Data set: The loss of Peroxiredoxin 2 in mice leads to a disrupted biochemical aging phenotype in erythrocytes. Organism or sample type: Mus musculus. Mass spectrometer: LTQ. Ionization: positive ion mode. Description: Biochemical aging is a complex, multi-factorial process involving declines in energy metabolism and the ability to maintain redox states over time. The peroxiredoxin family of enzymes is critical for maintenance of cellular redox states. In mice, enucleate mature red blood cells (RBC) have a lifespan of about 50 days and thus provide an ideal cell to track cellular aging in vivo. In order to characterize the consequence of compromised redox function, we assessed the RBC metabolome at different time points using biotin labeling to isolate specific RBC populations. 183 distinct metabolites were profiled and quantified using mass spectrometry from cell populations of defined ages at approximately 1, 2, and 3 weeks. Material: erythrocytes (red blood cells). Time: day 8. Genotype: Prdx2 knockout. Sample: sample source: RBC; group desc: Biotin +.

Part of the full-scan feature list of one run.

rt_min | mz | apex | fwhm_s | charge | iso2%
0.61 | 430.8 | 2.2e4 | 4 | - | -
0.61 | 188.2 | 1.7e4 | 3 | - | -
0.61 | 888.6 | 1.1e4 | 2 | - | -
0.61 | 684.5 | 3.1e4 | 4 | - | -
0.61 | 808.5 | 2.6e4 | 3 | - | -
0.61 | 463.8 | 1.5e4 | 4 | - | -
0.61 | 657.5 | 1.5e4 | 5 | - | -
0.61 | 244.1 | 1.4e4 | 6 | - | -
0.62 | 328.8 | 5.6e4 | 4 | - | -
0.62 | 650.6 | 4.6e4 | 4 | - | -
0.62 | 876.6 | 2.4e4 | 2 | 1 | -
0.62 | 820.5 | 1.7e4 | 3 | - | -
0.62 | 618.5 | 1.3e4 | 3 | - | -
0.62 | 986.3 | 1.1e4 | 3 | 1 | -
0.63 | 564.6 | 8.9e4 | 3 | - | -
0.63 | 750.5 | 8.3e4 | 4 | 1 | -
0.63 | 344.8 | 7.7e4 | 4 | - | -
0.63 | 664.6 | 5.5e4 | 2 | - | -
0.63 | 818.5 | 5.5e4 | 3 | 1 | -
0.63 | 700.5 | 5.3e4 | 3 | 1 | 28
0.63 | 360.8 | 5.0e4 | 3 | - | -
0.63 | 155.0 | 4.1e4 | 6 | - | -
0.63 | 428.7 | 4.0e4 | 4 | - | -
0.63 | 433.2 | 3.5e4 | 5 | 1 | -
0.63 | 464.7 | 3.2e4 | 4 | - | -
0.63 | 934.4 | 3.1e4 | 2 | - | -
0.63 | 746.5 | 2.4e4 | 3 | - | -
0.63 | 801.9 | 2.3e4 | 4 | - | -
0.63 | 604.7 | 2.1e4 | 3 | - | -
0.63 | 776.5 | 2.1e4 | 1 | - | -
0.63 | 622.9 | 1.6e4 | 2 | - | -
0.63 | 764.4 | 1.4e4 | 2 | - | -
0.63 | 834.5 | 8.3e4 | 3 | 1 | -
0.63 | 632.5 | 7.5e4 | 3 | 1 | 21
0.63 | 730.4 | 6.9e4 | 3 | - | -
0.63 | 850.5 | 6.7e4 | 4 | - | -
0.63 | 412.7 | 6.2e4 | 4 | - | -
0.63 | 784.5 | 5.7e4 | 2 | - | -
0.63 | 732.4 | 4.9e4 | 3 | 1 | -
0.63 | 800.5 | 4.5e4 | 3 | - | -
0.63 | 934.2 | 4.1e4 | 3 | - | -
0.63 | 902.5 | 4.1e4 | 3 | 1 | -
0.63 | 582.6 | 4.0e4 | 4 | 1 | -
0.63 | 344.0 | 4.0e4 | 2 | - | -
0.63 | 868.3 | 3.8e4 | 3 | 1 | -
0.63 | 579.9 | 3.8e4 | 3 | - | -
0.63 | 638.6 | 3.7e4 | 2 | - | -
0.63 | 802.5 | 3.5e4 | 3 | 1 | -
0.63 | 882.4 | 3.5e4 | 3 | - | -
0.63 | 836.5 | 3.5e4 | 4 | - | -
0.63 | 765.6 | 3.3e4 | 2 | - | -
0.63 | 858.6 | 3.1e4 | 2 | - | -
0.63 | 752.6 | 3.0e4 | 3 | 1 | -
0.63 | 588.7 | 2.8e4 | 2 | - | -
0.63 | 690.5 | 2.8e4 | 3 | 1 | -
0.63 | 833.8 | 2.7e4 | 3 | - | -
0.63 | 740.7 | 2.6e4 | 3 | - | -
0.63 | 870.5 | 2.5e4 | 3 | 1 | -
0.63 | 725.7 | 2.0e4 | 3 | - | -
0.63 | 418.5 | 2.0e4 | 4 | - | -
0.63 | 688.3 | 1.9e4 | 2 | - | -
0.63 | 571.6 | 1.9e4 | 3 | - | -
0.63 | 572.7 | 1.8e4 | 2 | - | -
0.63 | 841.6 | 1.7e4 | 3 | - | -
0.63 | 970.6 | 1.7e4 | 2 | - | -
0.63 | 775.7 | 1.5e4 | 4 | - | -
0.63 | 920.4 | 1.5e4 | 3 | - | -
0.63 | 758.5 | 1.4e4 | 3 | - | -
0.63 | 584.5 | 1.3e4 | 3 | - | -
0.63 | 928.7 | 1.1e4 | 2 | - | -
0.63 | 686.8 | 1.1e4 | 3 | - | -
0.63 | 938.3 | 1.0e4 | 2 | - | -
0.64 | 716.4 | 8.4e4 | 2 | 1 | 27
0.64 | 866.4 | 8.1e4 | 2 | 1 | -
0.64 | 662.5 | 6.4e4 | 2 | - | -
0.64 | 648.6 | 6.4e4 | 3 | 1 | -
0.64 | 666.6 | 6.2e4 | 4 | 1 | -
0.64 | 616.6 | 6.2e4 | 4 | 1 | 7
0.64 | 596.5 | 6.0e4 | 3 | - | -
0.64 | 580.6 | 5.6e4 | 3 | 1 | -
0.64 | 594.5 | 5.6e4 | 3 | 1 | -
0.64 | 442.6 | 5.4e4 | 3 | - | -
0.64 | 852.4 | 5.0e4 | 3 | - | -
0.64 | 816.5 | 4.8e4 | 2 | 1 | -
0.64 | 512.6 | 4.7e4 | 3 | 1 | -
0.64 | 734.5 | 4.6e4 | 4 | 1 | -
0.64 | 597.6 | 4.2e4 | 3 | - | -
0.64 | 886.4 | 4.2e4 | 4 | - | -
0.64 | 680.4 | 3.9e4 | 2 | - | -
0.64 | 706.5 | 3.9e4 | 2 | 1 | -
0.64 | 768.5 | 3.9e4 | 4 | 1 | -
0.64 | 814.4 | 3.7e4 | 2 | - | -
0.64 | 898.2 | 3.6e4 | 2 | - | -
0.64 | 622.5 | 3.6e4 | 2 | - | -
0.64 | 672.7 | 3.4e4 | 2 | 1 | -
0.64 | 245.0 | 3.4e4 | 5 | - | -
0.64 | 623.5 | 3.2e4 | 2 | - | -
0.64 | 748.5 | 3.1e4 | 4 | - | -
0.64 | 842.6 | 3.0e4 | 3 | 1 | -
0.64 | 638.0 | 3.0e4 | 3 | - | -
0.64 | 554.9 | 2.9e4 | 4 | - | -
0.64 | 832.6 | 2.8e4 | 3 | - | -
0.64 | 640.5 | 2.7e4 | 3 | - | -
0.64 | 824.4 | 2.7e4 | 2 | - | -
0.64 | 566.8 | 2.6e4 | 3 | - | -
0.64 | 624.3 | 2.3e4 | 3 | - | -
0.64 | 724.6 | 2.3e4 | 2 | - | -
0.64 | 498.7 | 2.3e4 | 4 | - | -
0.64 | 756.5 | 2.3e4 | 3 | 1 | -
0.64 | 791.5 | 2.1e4 | 2 | - | -
0.64 | 229.2 | 2.1e4 | 2 | - | -
0.64 | 773.7 | 2.1e4 | 2 | - | -
0.64 | 641.8 | 2.0e4 | 2 | - | -
0.64 | 608.4 | 2.0e4 | 2 | - | -
0.64 | 141.1 | 1.9e4 | 10 | - | -
0.64 | 904.5 | 1.9e4 | 1 | - | -
0.64 | 528.5 | 1.8e4 | 4 | - | -
0.64 | 950.4 | 1.8e4 | 2 | - | -
0.64 | 722.6 | 1.8e4 | 2 | - | -
0.64 | 917.3 | 1.7e4 | 3 | - | -
0.64 | 792.4 | 1.7e4 | 3 | - | -
0.64 | 675.9 | 1.7e4 | 3 | - | -
0.64 | 448.8 | 1.7e4 | 6 | - | -
0.64 | 573.2 | 1.6e4 | 2 | 1 | -
0.64 | 674.7 | 1.6e4 | 3 | - | -
0.64 | 444.6 | 1.5e4 | 3 | - | -
0.64 | 604.2 | 1.5e4 | 2 | - | -
0.64 | 742.7 | 1.5e4 | 4 | - | -
0.64 | 458.6 | 1.3e4 | 2 | - | -
0.64 | 966.3 | 1.3e4 | 2 | - | -
0.64 | 520.4 | 1.3e4 | 4 | - | -
0.64 | 840.6 | 1.3e4 | 3 | - | -
0.64 | 728.6 | 1.3e4 | 3 | - | -
0.64 | 761.8 | 1.3e4 | 2 | - | -
0.64 | 620.5 | 1.2e4 | 3 | - | -
0.64 | 810.7 | 1.2e4 | 2 | - | -
0.64 | 610.8 | 1.1e4 | 4 | - | -
0.64 | 890.5 | 1.1e4 | 4 | - | -
0.64 | 827.7 | 1.1e4 | 4 | - | -
0.65 | 236.2 | 8.5e4 | 1 | 1 | -
0.65 | 211.2 | 6.8e4 | 3 | - | -
0.65 | 252.3 | 3.8e4 | 1 | - | -
0.65 | 213.1 | 3.7e4 | 2 | - | -
0.65 | 526.5 | 3.4e4 | 2 | - | -
0.65 | 671.8 | 2.9e4 | 3 | - | -
0.65 | 720.4 | 2.4e4 | 3 | - | -
0.65 | 568.7 | 2.4e4 | 1 | 1 | -
0.65 | 589.7 | 2.3e4 | 3 | - | -
0.65 | 674.4 | 2.2e4 | 3 | - | -
0.65 | 565.8 | 2.1e4 | 1 | - | -
0.65 | 678.4 | 2.0e4 | 3 | - | -
0.65 | 500.6 | 1.9e4 | 3 | - | -
0.65 | 538.7 | 1.9e4 | 2 | - | -
0.65 | 552.5 | 1.9e4 | 3 | - | -
0.65 | 621.8 | 1.8e4 | 3 | - | -
0.65 | 619.9 | 1.8e4 | 2 | - | -
0.65 | 503.5 | 1.7e4 | 3 | 1 | -
0.65 | 787.4 | 1.6e4 | 1 | - | -
0.65 | 726.5 | 1.5e4 | 2 | - | -
0.65 | 609.9 | 1.5e4 | 2 | - | -
0.65 | 652.6 | 1.5e4 | 5 | - | -
0.65 | 537.8 | 1.5e4 | 2 | - | -
0.65 | 591.3 | 1.5e4 | 3 | - | -
0.65 | 762.5 | 1.5e4 | 3 | - | -
0.65 | 544.8 | 1.4e4 | 3 | - | -
0.65 | 542.7 | 1.4e4 | 1 | 1 | -
0.65 | 272.8 | 1.4e4 | 2 | - | -
0.65 | 651.7 | 1.3e4 | 2 | - | -
0.65 | 790.5 | 1.3e4 | 2 | - | -
0.65 | 586.8 | 1.2e4 | 3 | - | -
0.65 | 591.8 | 1.2e4 | 3 | - | -
0.65 | 587.7 | 1.1e4 | 3 | - | -
0.65 | 847.3 | 1.0e4 | 2 | - | -
0.65 | 198.2 | 7.3e4 | 1 | - | -
0.65 | 166.1 | 5.9e4 | 1 | - | -
0.65 | 161.1 | 5.8e4 | 1 | - | -
0.65 | 197.1 | 4.9e4 | 3 | - | -
0.65 | 156.1 | 3.9e4 | 2 | - | -
0.65 | 136.2 | 3.8e4 | 10 | - | -
0.65 | 399.0 | 3.4e4 | 1 | - | -
0.65 | 468.7 | 2.3e4 | 2 | - | -
0.65 | 178.1 | 2.3e4 | 2 | - | -
0.65 | 536.7 | 2.2e4 | 2 | - | -
0.65 | 484.7 | 2.1e4 | 2 | - | -
0.65 | 256.2 | 2.0e4 | 1 | - | -
0.65 | 234.0 | 2.0e4 | 2 | - | -
0.65 | 235.1 | 1.5e4 | 1 | - | -
0.65 | 265.1 | 1.5e4 | 1 | - | -
0.65 | 272.0 | 1.3e4 | 3 | - | -
0.65 | 516.8 | 1.3e4 | 3 | - | -
0.65 | 414.6 | 1.3e4 | 4 | - | -
0.65 | 289.1 | 1.2e4 | 3 | - | -
0.65 | 452.9 | 1.2e4 | 2 | - | -
0.65 | 304.0 | 1.1e4 | 4 | - | -
0.66 | 164.1 | 7.9e4 | 1 | - | -
0.66 | 143.1 | 7.1e4 | 1 | - | -
0.66 | 238.1 | 3.3e4 | 1 | - | -
0.66 | 129.1 | 2.5e4 | 29 | - | -
0.66 | 257.0 | 2.1e4 | 2 | - | -
0.66 | 305.0 | 1.9e4 | 3 | - | -
